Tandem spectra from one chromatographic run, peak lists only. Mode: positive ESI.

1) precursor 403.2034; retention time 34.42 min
{"mz_values": [347.1927,385.4090,347.8425,329.2449,291.1273,386.3247,384.4552,283.3154,118.1274,345.4114,357.4283,193.1871,197.0640],
 "intensity_values": [999,192,88,51,40,37,29,14,13,13,13,11,10]}

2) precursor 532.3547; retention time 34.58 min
{"mz_values": [476.3335,514.4900,515.4841,475.5067,473.5429,497.4481,472.5760,420.3266,474.4189,496.5061,500.4833,471.7314,488.0548,486.5863,248.2030,414.3647,488.9666,470.2709,456.4217,447.4781,402.4083,387.2104],
 "intensity_values": [999,833,650,208,158,140,128,118,111,96,95,81,73,71,63,62,59,51,45,44,44,42]}

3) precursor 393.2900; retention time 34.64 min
{"mz_values": [281.1547,375.3735,280.1793,148.9765,149.9535,335.3528,150.9979,113.0790,279.1380,263.1526,262.0980,114.0506,167.0581,351.4211,167.9666,357.3354,71.0965,169.0775,261.1347,333.3387,109.0614,376.3557],
 "intensity_values": [999,837,772,565,550,487,389,234,226,187,169,147,138,131,110,103,101,85,77,70,67,63]}

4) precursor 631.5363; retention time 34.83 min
{"mz_values": [519.4746,476.5492,518.5196,613.5443,364.2722,502.4662,477.4643,390.3033,614.5651,520.5078,575.5740,573.4624],
 "intensity_values": [999,184,80,61,47,31,25,22,15,15,13,13]}

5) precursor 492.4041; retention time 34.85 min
{"mz_values": [474.4962,475.5415,432.5304,473.7957,434.4514,457.5023,377.3964,483.9483,436.4493,391.4420,418.4128,448.3036,419.3825,447.5350,450.4633,317.1495,460.4726,393.2613,361.2908,402.3940,430.4674,265.3316],
 "intensity_values": [999,535,252,169,137,118,91,86,72,68,65,65,61,54,53,49,49,47,47,46,46,45]}

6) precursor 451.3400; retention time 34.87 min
{"mz_values": [392.4287,391.4538,434.4712,432.6902,393.4797,377.4087,169.1652,395.4533,151.1706,329.3205,435.3383,349.4319,123.1527,389.4691,313.3489,307.3471,363.3885,421.6745,211.2494,283.2995,408.3390,337.3807],
 "intensity_values": [999,568,304,221,190,167,123,115,102,90,89,81,79,75,72,72,66,66,59,59,57,55]}

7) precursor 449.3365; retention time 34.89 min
{"mz_values": [431.4187,413.4631,391.3071,376.4505,433.2347,218.9935,179.1696,349.4046,295.2238,205.1683,403.3490,353.2497,417.2869,421.4407,191.1989,422.2123,247.2065,307.3384,432.3326,165.0407,392.4678,151.1459],
 "intensity_values": [999,224,145,118,77,66,65,65,63,57,56,54,51,51,49,44,43,38,35,34,32,32]}

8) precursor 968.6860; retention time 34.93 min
{"mz_values": [227.1710,951.7815,594.2828,950.9762,487.4046,359.3046,531.4186,725.5713,271.2273,769.7100,469.4278,575.4491,619.6842],
 "intensity_values": [999,171,150,50,47,43,34,21,19,14,11,10,10]}

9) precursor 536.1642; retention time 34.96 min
{"mz_values": [299.0611,281.0504,149.0445,344.9753,104.1068,415.0354,167.0550,359.0276,184.0729,221.0836,240.0988,223.0629,341.0170,225.0424,181.0255,326.9645,239.0940,124.9995,147.0652,355.0690,283.0297,399.0040],
 "intensity_values": [999,615,612,327,226,198,170,146,130,110,91,85,79,78,76,73,65,44,35,28,18,16]}

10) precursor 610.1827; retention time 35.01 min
{"mz_values": [355.0691,285.0091,221.0837,299.0612,239.0943,149.0445,281.0506,400.9838,415.0356,418.9945,167.0551,344.9755,266.9984,225.0426,489.0532,373.0798,326.9656,359.0278],
 "intensity_values": [999,279,235,210,158,152,123,101,97,74,51,48,33,22,22,15,12,10]}

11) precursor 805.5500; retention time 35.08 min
{"mz_values": [414.3412,415.3504,788.6509,787.6565,620.6017,413.3525,773.6990,761.6986,662.6029,769.6022,725.6040,693.7167,746.6455,618.7368,731.7488,661.7375,745.7898,720.4468,561.3519,619.8037,770.6749,645.7056],
 "intensity_values": [999,924,601,448,388,351,227,170,149,149,134,127,127,110,99,89,85,83,82,77,77,74]}

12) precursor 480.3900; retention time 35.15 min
{"mz_values": [462.4589,463.3914,422.4353,420.2415,444.4050,471.9308,421.3735,435.4475,407.4914,392.4265,445.4154,406.3800,434.5001,424.8296,433.4957,437.4957,465.5522,211.1535,310.3506,408.3875,366.3271,367.8240],
 "intensity_values": [999,740,192,173,162,143,125,117,96,81,72,67,63,63,53,48,45,43,43,43,41,41]}

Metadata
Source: Homo sapiens
Acquired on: LTQ Orbitrap Velos
Study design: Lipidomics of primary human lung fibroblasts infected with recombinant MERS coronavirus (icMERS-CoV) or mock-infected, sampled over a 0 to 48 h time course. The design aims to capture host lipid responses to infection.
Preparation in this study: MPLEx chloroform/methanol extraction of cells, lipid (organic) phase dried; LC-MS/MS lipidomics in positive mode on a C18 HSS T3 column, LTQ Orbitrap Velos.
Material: primary lung fibroblasts
Time: 48 h
Method: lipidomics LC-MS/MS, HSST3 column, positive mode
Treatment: icMERS-CoV infection
Project: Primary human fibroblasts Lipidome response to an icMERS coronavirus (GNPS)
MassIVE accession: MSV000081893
